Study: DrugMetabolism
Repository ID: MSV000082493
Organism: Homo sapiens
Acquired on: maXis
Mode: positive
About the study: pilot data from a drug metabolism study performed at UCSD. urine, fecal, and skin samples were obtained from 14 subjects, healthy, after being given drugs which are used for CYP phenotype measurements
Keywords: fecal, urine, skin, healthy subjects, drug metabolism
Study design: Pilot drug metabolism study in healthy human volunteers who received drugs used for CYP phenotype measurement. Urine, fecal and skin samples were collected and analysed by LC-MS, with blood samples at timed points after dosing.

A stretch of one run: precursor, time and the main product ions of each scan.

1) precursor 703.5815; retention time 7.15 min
184.0726:100 703.5785:25 645.3662:16 366.7739:6 316.8460:4 208.8878:3 337.2859:3 646.3427:3 422.3428:3 322.9856:3 435.1954:2 647.4103:2 119.0852:2 189.0365:2

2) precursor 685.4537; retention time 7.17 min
430.0919:100 429.0871:83 293.1688:70 295.8948:70 355.0751:70 135.9712:65 357.0681:65 129.9886:64 299.0615:64 456.9256:61 520.2600:61 516.2402:59 385.1171:56 313.1122:55

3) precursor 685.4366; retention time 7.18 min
685.4379:100 355.0690:10 429.0995:8 238.9866:7 278.9910:6 367.7397:6 460.8539:5 281.0488:5 225.0440:5 418.7162:5 683.4896:5 222.0885:4 278.8066:4 408.7534:4

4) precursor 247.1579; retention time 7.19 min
124.0869:100 148.0889:9 80.9476:6 80.9330:4 189.1136:2

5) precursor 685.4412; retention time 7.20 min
685.4357:100 429.0761:7 359.0347:6 387.0936:5 683.6116:5 239.9401:4 352.9104:4 430.0769:4 411.1263:3 225.0431:3 683.4424:3 80.9460:3 355.0714:3 361.1881:3

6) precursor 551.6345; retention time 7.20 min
551.6299:100 298.3486:12 216.9255:11 549.3108:7 80.9460:6 548.6380:6 192.1481:6 511.2769:5 406.1418:5 163.0126:5 197.1329:5 183.1198:5 167.9391:5 233.8771:5

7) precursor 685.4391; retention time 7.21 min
685.4357:100 682.6119:8 360.0277:5 231.1796:5 641.9396:5 113.9322:5 372.0458:5 249.1621:4 180.9995:4 273.0586:4 588.5524:4 682.5518:4 517.8915:4 515.0024:3

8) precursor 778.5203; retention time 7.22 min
184.0714:100 385.2716:38 774.5282:12 386.2798:12 595.4644:10 778.5145:10 597.4861:9 776.5494:8 510.8150:8 289.1436:7 635.5424:7 446.1013:6 482.7818:6 560.5000:6

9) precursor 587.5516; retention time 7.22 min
587.5465:100 190.9076:12 80.9472:6 505.0948:6 254.8224:6 311.2580:5 342.7793:5 242.8236:5 346.9564:5 218.9175:5 556.5376:5 585.3735:5 250.8512:4 252.9673:4

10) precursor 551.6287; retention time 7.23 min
551.6313:100 216.9183:12 158.9638:11 107.9641:8 317.0210:7 367.0602:7 384.8387:7 191.8989:6 282.2738:6 298.2776:6 335.9025:6 307.1446:6 511.2856:6 184.8856:5

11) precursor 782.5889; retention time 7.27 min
184.0731:100 780.5468:11 779.5320:6 146.9806:5 185.0763:5 595.4694:4 778.5268:3 779.5927:3 377.9120:3 720.4706:3 780.6094:2 449.7736:2 663.4403:2 608.4277:2

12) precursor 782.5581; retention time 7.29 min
184.0727:100 782.5677:36 185.0755:7 723.4932:3 779.5094:3 719.4689:3 393.2898:2 114.0374:2 780.5466:2 580.8329:2 548.1284:2

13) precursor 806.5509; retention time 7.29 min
184.0736:100 804.5526:28 621.4848:10 745.4812:8 146.9802:6 746.4774:5 185.0785:5 625.5131:3 691.4536:3 599.5190:3 599.4409:3 803.5435:2

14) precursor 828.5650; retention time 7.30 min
828.5531:100 645.4810:49 184.0677:36 773.5123:31 146.9840:26 769.4760:18 623.4988:17 647.4881:15 760.5131:13 226.9511:12 645.3900:11 649.5114:11 825.5764:11 650.5168:11

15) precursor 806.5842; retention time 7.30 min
184.0730:100 804.5503:30 806.5731:25 621.4866:10 622.4871:6 745.4790:6 185.0733:5 746.4914:4 599.5063:4 86.0942:3 208.8888:3 625.5131:3 236.9345:2 802.5594:2

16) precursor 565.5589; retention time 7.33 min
310.3094:100 282.2757:73 327.3382:23 226.9575:22 283.2832:22 281.2928:20 299.3151:16 164.9222:15 142.9398:13 309.3183:13 311.3105:12 197.1527:12 312.3241:12 400.7132:12

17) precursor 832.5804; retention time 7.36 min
832.5881:100 184.0716:59 649.5168:51 146.9819:50 828.5533:37 830.5641:28 829.5494:26 646.4792:19 650.5104:17 769.4777:16 774.4974:16 147.9849:15 770.4851:15 86.0960:14

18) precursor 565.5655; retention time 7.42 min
282.2776:100 310.3115:62 299.3076:33 327.3317:27 281.2948:23 311.3050:23 309.3229:19 328.3452:17 283.2842:16 158.9595:13 192.9138:11 523.0042:9 182.8887:9 224.0298:8

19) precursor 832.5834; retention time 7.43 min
184.0726:100 832.5892:85 829.5532:50 146.9808:50 649.5215:30 830.5594:27 828.5563:22 770.4756:21 773.5016:19 647.5001:18 646.4908:18 627.5375:16 86.0954:16 650.5207:16

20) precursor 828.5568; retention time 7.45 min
828.5566:100 146.9796:52 184.0729:45 769.4763:43 645.4893:42 649.5201:26 647.4991:25 771.4837:21 646.4810:20 773.5078:19 185.0776:13 216.9230:10 86.0950:9 623.4999:9

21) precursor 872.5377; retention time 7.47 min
804.5504:100 872.5403:77 805.5524:59 146.9803:42 621.4817:37 745.4715:30 746.4694:19 808.5760:16 806.5468:14 622.4996:13 86.0968:12 599.5091:9 804.4872:8 623.4844:8

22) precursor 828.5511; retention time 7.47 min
828.5557:100 146.9799:81 184.0718:59 649.5140:46 645.4944:26 647.5022:25 769.4694:21 773.5085:20 646.4856:19 650.5155:14 341.3096:11 226.9509:10 648.5068:10 771.4877:9

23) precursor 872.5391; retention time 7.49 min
804.5524:100 872.5480:56 621.4938:39 805.5896:25 146.9805:24 746.4772:21 745.4679:14 827.4845:14 216.9330:13 804.4544:12 745.5053:12 808.5651:12 226.9575:11 312.8577:10

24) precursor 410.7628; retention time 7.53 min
343.1947:100 361.2094:39 380.7697:38 163.0155:31 371.2589:29 380.2713:28 344.1999:20 193.0525:19 252.7920:13 410.7591:13 337.1913:12 408.3670:12 372.2652:11 123.0078:11
